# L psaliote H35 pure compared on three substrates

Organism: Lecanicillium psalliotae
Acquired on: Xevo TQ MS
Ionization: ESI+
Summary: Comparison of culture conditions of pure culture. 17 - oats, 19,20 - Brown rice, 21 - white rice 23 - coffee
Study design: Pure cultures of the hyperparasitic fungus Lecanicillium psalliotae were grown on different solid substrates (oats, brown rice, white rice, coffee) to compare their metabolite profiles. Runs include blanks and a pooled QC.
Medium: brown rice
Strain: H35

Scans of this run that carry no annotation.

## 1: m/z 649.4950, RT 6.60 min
147.112:265 150.101:216 152.115:171 155.075:156 164.146:149 175.140:149 181.156:186 185.012:231 219.214:574 255.164:365 261.219:372 269.086:156 277.212:349 277.232:999 279.225:149 322.274:209 338.275:164 339.260:246 368.232:156 460.392:291 591.336:492 609.389:499 615.339:149 616.498:551 617.506:223 619.170:156 632.423:156 635.356:149

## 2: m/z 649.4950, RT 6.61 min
59.050:290 97.033:330 119.088:250 150.135:330 161.137:329 178.121:280 225.125:290 263.221:280 274.241:280 275.203:609 279.230:619 280.237:240 298.287:330 309.253:330 337.235:240 371.228:529 444.145:250 445.263:650 462.381:560 462.415:280 473.135:230 492.388:360 501.322:250 589.299:300 598.492:999 615.497:450 616.525:370 616.685:230

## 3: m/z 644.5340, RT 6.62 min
107.085:325 121.102:226 133.049:182 133.089:186 153.088:171 164.116:243 184.070:420 190.119:237 233.219:309 277.217:315 279.237:160 293.214:166 316.223:171 318.235:304 320.242:375 328.211:193 329.243:160 337.268:983 337.290:265 348.218:166 351.293:315 352.225:237 427.362:215 491.376:359 545.403:254 615.499:518 629.430:482 644.536:999

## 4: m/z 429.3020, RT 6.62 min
69.072:263 95.085:276 105.072:434 129.069:164 131.076:578 149.094:184 175.116:322 198.133:177 203.105:164 232.140:197 241.173:217 256.148:322 285.175:218 317.173:999 317.236:191 319.252:204 326.966:177 342.239:230 344.273:217 371.290:223 393.323:171 397.297:237 400.308:276 411.320:230 411.355:578 411.373:208 414.307:388 415.032:230

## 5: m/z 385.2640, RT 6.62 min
84.091:131 93.070:537 98.068:999 105.031:165 105.072:241 107.092:145 117.064:156 119.088:220 166.044:144 179.098:833 189.094:441 195.192:124 203.139:172 205.126:351 213.153:703 257.195:117 275.081:124 295.240:365 297.244:158 320.292:152 346.350:158 347.085:130 347.237:124 356.239:145 368.135:124 370.269:165 378.260:310 385.259:302

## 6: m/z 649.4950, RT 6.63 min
93.067:163 97.102:393 125.097:674 129.068:232 149.136:155 161.145:209 177.131:163 184.073:209 189.172:155 201.162:240 225.287:155 234.229:217 252.246:186 275.094:170 281.180:155 301.246:361 321.248:163 337.270:999 339.212:294 350.283:201 353.270:894 363.286:209 371.294:186 373.182:155 618.486:170 631.505:412 633.436:232 649.499:850

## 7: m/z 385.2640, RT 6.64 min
111.081:340 123.121:375 133.086:500 146.111:375 159.111:924 173.128:450 175.115:674 189.096:624 203.179:425 205.084:350 219.181:500 246.201:899 263.206:375 269.226:450 290.222:350 326.990:375 331.137:999 335.255:450 339.281:824 351.269:321 367.311:350 368.294:400

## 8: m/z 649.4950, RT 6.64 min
91.037:272 102.088:214 111.083:213 177.117:353 182.124:145 184.082:203 227.138:180 244.209:156 280.236:255 281.233:197 293.257:168 309.097:162 337.275:272 338.279:260 353.255:203 367.291:156 384.299:237 393.335:284 405.256:191 461.388:191 613.391:168 614.401:315 616.505:480 631.392:999 631.478:168 631.509:179 635.388:185 649.490:421

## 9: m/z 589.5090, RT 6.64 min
91.056:125 95.087:342 135.122:135 137.130:91 147.117:135 148.122:108 151.052:156 159.119:98 161.136:151 162.136:122 173.084:223 207.212:88 243.208:162 257.246:115 261.217:155 261.235:91 262.248:135 277.218:95 312.129:85 313.273:999 330.144:112 339.292:98 463.229:95 520.388:173 521.433:139 556.473:108 572.491:121 573.501:230

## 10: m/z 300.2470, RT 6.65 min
93.070:41 128.060:54 133.100:46 135.126:46 137.134:62 160.118:41 165.126:49 177.125:43 180.145:51 183.114:82 229.161:59 233.129:87 241.196:46 242.155:79 245.219:41 253.191:72 262.078:49 262.251:290 263.237:999 263.249:464 281.062:41 282.283:69 283.039:97 283.167:59 283.203:161 283.265:997 284.092:67 285.216:62

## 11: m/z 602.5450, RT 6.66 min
87.053:58 95.086:43 121.068:62 125.061:60 133.105:53 162.102:45 177.129:105 208.095:49 208.110:45 225.169:56 246.220:57 273.220:40 279.245:42 304.261:47 306.270:59 306.284:137 307.262:59 308.292:98 322.272:999 323.268:113 323.285:53 324.276:50 340.271:44 340.286:177 341.290:81 447.235:57 545.490:48 569.374:37

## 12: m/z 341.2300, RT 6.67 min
67.050:72 93.072:171 107.088:70 116.046:86 151.152:166 161.131:187 167.068:83 191.176:77 220.167:999 227.108:121 265.240:110 282.152:77 283.226:72 283.245:121 287.251:116 300.283:94 301.075:71 323.228:72 323.262:71 324.280:160

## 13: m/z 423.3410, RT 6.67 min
83.085:276 105.071:132 121.100:104 135.120:194 144.098:157 149.132:115 159.116:197 167.071:999 175.108:138 199.149:127 200.156:107 201.165:146 207.108:191 213.164:219 227.811:217 231.139:129 241.200:104 271.260:208 277.192:138 287.204:174 299.279:101 314.246:152 385.350:172 405.346:109 405.364:116 408.368:110 409.326:133 423.346:305

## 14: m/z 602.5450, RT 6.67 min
161.129:44 177.060:51 177.126:150 185.134:110 198.148:48 205.154:126 214.152:81 222.184:70 231.190:44 265.249:62 277.200:69 303.191:49 306.276:323 308.310:48 309.308:51 313.270:46 319.386:64 320.254:99 322.275:999 323.278:103 324.292:178 333.315:70 337.140:48 340.280:295 341.282:77 409.346:132 441.348:44 517.264:88

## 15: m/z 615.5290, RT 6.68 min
77.039:159 89.056:168 91.053:161 95.083:230 111.090:217 119.089:999 123.118:524 147.115:147 149.134:265 161.137:202 175.116:531 177.050:161 177.132:168 179.147:229 222.187:154 243.217:230 279.237:370 306.284:224 327.205:482 335.216:342 335.252:363 337.276:489 416.317:168 436.312:272 491.358:161 598.417:328 598.453:300 600.396:189

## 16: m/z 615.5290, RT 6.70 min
95.085:222 97.100:270 105.066:160 121.098:438 133.084:166 137.098:166 145.097:179 165.129:426 178.115:259 191.174:148 215.170:530 243.202:142 258.230:154 259.204:142 265.247:252 289.245:130 295.178:130 300.289:160 325.272:382 337.267:191 339.283:999 387.371:154 476.407:284 519.423:135 525.464:148 571.325:154 599.501:508 599.526:139

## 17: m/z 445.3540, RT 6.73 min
83.089:404 95.085:283 109.106:584 137.093:201 149.130:317 151.078:156 161.068:167 165.091:999 167.106:167 173.096:219 175.147:162 189.097:190 202.095:277 203.105:243 205.124:520 213.119:173 217.197:179 218.242:202 231.136:214 291.260:167 311.269:162 319.219:398 400.375:177 404.344:190 409.349:329 427.359:941 428.365:237 429.361:289

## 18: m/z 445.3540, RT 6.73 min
93.066:205 95.087:219 110.110:455 135.082:219 139.075:228 149.060:447 163.079:309 164.151:577 165.090:691 165.100:526 166.089:267 167.105:366 169.092:309 187.108:325 205.109:325 237.154:285 259.203:244 263.163:715 275.281:195 287.284:195 381.347:211 399.342:243 399.365:999 409.342:236 427.340:797 427.436:732 428.327:219 428.377:629

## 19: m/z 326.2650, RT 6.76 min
62.064:324 67.057:106 104.114:116 107.089:159 149.141:230 154.957:87 158.117:100 167.090:124 194.987:100 247.239:106 256.229:75 285.042:83 288.746:83 288.854:100 297.695:253 308.290:100 309.259:274 309.284:999 310.275:100 313.735:83

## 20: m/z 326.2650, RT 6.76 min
67.055:227 81.068:129 106.075:123 121.098:259 121.109:115 135.111:155 149.126:298 151.078:337 217.157:204 225.157:110 247.237:368 247.253:99 308.287:128 308.297:255 309.265:299 309.284:999 310.301:227

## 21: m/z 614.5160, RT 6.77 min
89.061:77 105.076:38 133.086:34 145.030:83 168.065:45 177.057:239 181.096:41 226.156:36 247.243:47 314.138:64 315.146:51 321.245:30 327.221:32 415.258:71 501.396:30 540.349:98 598.308:83 599.495:150 610.283:999

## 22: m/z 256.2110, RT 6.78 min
74.062:999 187.152:302 201.163:326 215.111:265 256.212:306

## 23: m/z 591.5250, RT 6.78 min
71.086:133 82.015:40 83.090:61 105.071:51 121.104:63 131.090:97 133.099:128 154.126:113 161.130:63 173.130:69 189.157:44 215.172:40 224.983:42 243.214:105 261.221:124 262.229:46 263.235:141 264.238:71 313.273:999 314.286:88 335.255:244 335.271:112 336.245:71 337.278:139 490.837:46 573.486:244 574.484:74 575.499:59

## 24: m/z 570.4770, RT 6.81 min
89.063:380 95.083:79 107.088:141 109.100:75 119.087:180 127.114:121 133.086:426 133.101:63 134.087:75 137.131:113 165.092:176 177.111:125 215.135:138 233.150:176 243.198:107 243.213:118 261.227:270 277.212:188 313.272:702 317.254:999 335.259:171 371.232:355 421.336:88 437.306:71 499.463:92 517.448:109 518.509:84 554.438:79

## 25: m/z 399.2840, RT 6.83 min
53.949:999 133.004:787 155.096:969 281.936:848 289.099:636 342.191:545 345.170:545 370.365:515 372.034:484 380.664:757

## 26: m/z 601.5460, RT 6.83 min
79.053:670 109.105:329 145.027:307 145.093:350 177.126:999 186.138:179 201.167:182 207.096:260 247.241:272 304.150:272 308.294:352 322.276:170 324.286:977 335.257:193 345.347:295 346.238:465 363.291:170 405.373:307 427.277:169 443.390:227 514.337:159 519.372:307 546.471:204 549.075:216 583.425:182 585.469:477 601.550:393

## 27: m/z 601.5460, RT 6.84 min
135.078:522 147.121:362 149.136:301 151.142:482 177.131:904 199.146:402 216.144:362 227.185:542 242.209:442 247.248:422 255.144:301 293.289:904 308.278:999 308.298:449 321.285:824 322.265:482 342.834:362 359.291:683 385.367:301 408.305:422 415.369:320 435.349:482 464.227:904 509.459:502 528.499:362 543.499:502 545.504:803 546.510:322

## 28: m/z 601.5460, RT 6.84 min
95.089:626 135.080:305 177.060:407 177.127:288 207.097:373 219.134:339 237.216:457 263.228:559 291.190:931 293.192:508 305.286:508 308.293:339 322.297:356 324.289:658 330.217:305 341.018:288 355.296:678 376.265:999 476.338:288 526.461:389 527.486:915 544.461:678 545.501:407 546.468:559 561.336:407 568.819:508 583.440:407 584.504:322

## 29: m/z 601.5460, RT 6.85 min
93.075:226 95.079:198 111.076:236 119.083:339 121.103:254 122.105:358 123.142:565 177.125:206 233.165:584 245.233:236 263.237:443 264.240:198 265.253:188 277.283:254 291.261:217 304.261:462 324.301:188 326.311:320 349.274:273 383.294:188 461.379:254 493.244:273 509.442:203 520.321:188 527.482:305 528.492:999 545.496:462 546.504:348

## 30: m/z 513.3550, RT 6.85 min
401.216:102 401.235:34 403.235:134 457.286:999 457.325:40 458.281:156 458.303:139 459.296:52 459.320:35 460.296:40 472.349:57

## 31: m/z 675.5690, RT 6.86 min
121.102:770 183.040:799 229.155:457 291.175:485 335.217:457 367.171:371 380.308:371 393.349:685 395.290:485 397.308:371 439.292:514 445.316:815 445.339:365 475.372:514 501.431:799 505.359:999 520.331:685 604.089:599 636.350:599 646.432:400

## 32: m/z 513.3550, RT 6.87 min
291.112:35 309.096:69 312.262:101 346.211:64 363.172:45 370.211:35 401.221:260 403.230:154 403.254:55 415.287:49 457.288:999 458.279:70 458.305:123 459.294:121 481.336:45 513.359:402

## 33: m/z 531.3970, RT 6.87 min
102.125:257 105.072:186 133.101:300 135.119:214 175.142:200 237.222:314 311.174:999 321.237:257 329.251:414 353.245:214 361.781:228 362.155:257 366.969:200 368.037:214 397.230:471 447.354:228 482.365:385 485.456:186 492.444:300 513.438:428 514.464:385 516.441:414

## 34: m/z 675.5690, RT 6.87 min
175.847:365 184.071:999 211.107:216 322.258:243 361.099:202 377.276:216 393.348:351 415.121:216 489.361:243 490.361:189 587.345:189 605.400:270 635.392:229 637.411:176 643.430:256 644.460:567 645.470:229 657.600:216 658.386:270 662.359:216

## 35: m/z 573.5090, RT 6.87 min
81.076:66 91.048:128 107.087:109 117.069:91 119.087:82 121.102:77 135.118:116 145.103:132 148.126:58 149.135:114 151.145:67 163.102:69 173.137:98 183.112:62 233.224:53 243.211:403 259.212:52 261.220:446 262.218:126 262.240:56 313.275:999 314.279:220 317.244:541 317.262:122 318.252:144 319.259:68 393.306:66 531.386:98

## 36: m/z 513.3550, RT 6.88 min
124.116:84 189.144:176 258.143:120 275.163:84 334.012:200 365.243:108 375.255:60 390.289:88 401.212:54 401.227:191 401.245:55 402.228:52 403.259:52 435.297:60 457.246:88 457.285:999 458.279:140 459.301:184 513.348:252

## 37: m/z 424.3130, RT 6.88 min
95.083:35 105.071:130 121.103:58 135.118:53 136.085:43 149.134:55 151.076:38 164.082:194 165.092:999 166.097:147 175.147:49 178.097:34 189.093:99 190.105:57 203.107:349 203.251:38 204.103:43 204.117:62 205.120:271 220.143:78 220.157:46 220.213:41 231.138:44 243.143:53 245.154:58 273.177:34 288.210:74 356.273:40

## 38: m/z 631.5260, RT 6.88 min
133.105:657 203.176:999 261.215:726 283.183:986 319.216:588 337.280:520 339.285:493 353.259:657 369.309:506 375.258:616 442.341:493 473.352:465 556.329:465 589.395:534 613.461:561 629.465:465

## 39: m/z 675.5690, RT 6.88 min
178.061:564 184.073:333 205.149:359 206.126:666 227.126:640 259.209:512 299.151:359 322.226:615 329.250:384 337.270:512 340.270:436 377.266:487 378.274:999 395.267:538 426.260:436 523.321:538 566.453:769 576.471:461 586.353:359 623.445:436 628.500:333 658.222:589 664.413:461 672.802:436 673.518:615

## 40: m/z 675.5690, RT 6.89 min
94.026:400 159.119:999 184.087:300 253.144:213 277.217:243 321.224:343 325.284:243 337.230:186 339.300:228 377.280:200 378.273:186 394.346:599 437.297:371 490.371:214 658.573:243

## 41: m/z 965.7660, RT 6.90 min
683.357:999 684.363:482 685.380:936 803.564:174

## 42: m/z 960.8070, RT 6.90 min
265.253:50 337.275:434 338.276:115 339.288:673 339.318:100 340.294:210 545.480:31 601.521:999 602.519:287 602.547:125 603.513:63 619.522:32

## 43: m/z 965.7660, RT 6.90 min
683.363:652 685.370:999 686.382:323

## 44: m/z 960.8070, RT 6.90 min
133.100:56 165.163:58 263.232:38 337.277:694 338.283:107 339.289:999 340.290:130 341.291:79 491.462:93 601.516:948 601.563:31 601.734:41 602.516:185 602.540:127 603.532:51 619.515:77 619.541:53 620.541:93

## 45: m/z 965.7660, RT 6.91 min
683.365:958 684.356:579 685.343:533 685.385:999 803.568:431

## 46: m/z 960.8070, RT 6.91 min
97.026:32 161.131:41 163.144:33 245.229:67 264.242:34 337.274:889 338.277:246 339.290:969 340.277:35 340.297:101 351.295:31 527.490:57 545.471:57 545.498:44 601.518:999 602.523:352 603.526:107 619.532:146 620.524:89 620.547:36

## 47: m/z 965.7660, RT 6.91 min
365.110:219 683.368:562 684.352:246 685.378:999 686.374:498 804.578:158 913.673:209

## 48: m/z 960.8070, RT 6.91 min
264.248:39 337.275:597 338.273:43 339.272:202 339.288:999 435.462:34 476.372:32 527.475:59 546.515:30 601.520:734 602.520:241 603.517:71 619.533:80 620.533:66 620.557:43 620.574:32

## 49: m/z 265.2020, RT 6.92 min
64.899:100 77.040:77 81.072:310 83.055:150 83.085:280 93.072:276 95.083:177 97.104:165 108.090:100 109.099:116 109.108:76 121.100:301 123.114:318 135.112:136 135.120:412 140.122:115 149.128:318 163.141:107 177.166:230 181.158:430 182.193:111 195.122:81 205.202:124 207.210:84 209.218:69 223.199:73 247.240:999 248.246:203

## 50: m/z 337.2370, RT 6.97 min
57.073:401 79.057:85 81.072:297 93.072:141 97.104:146 105.075:170 109.098:462 110.099:117 121.099:108 121.108:99 135.120:999 136.119:222 136.134:335 137.098:241 147.115:80 153.127:99 161.133:75 163.143:132 167.072:99 193.054:94 245.212:73 245.230:251 248.251:127 263.228:104 263.246:85 265.245:116 293.242:80 318.257:104

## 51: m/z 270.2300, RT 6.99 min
74.056:162 158.155:999 185.098:172 227.184:172 228.239:252
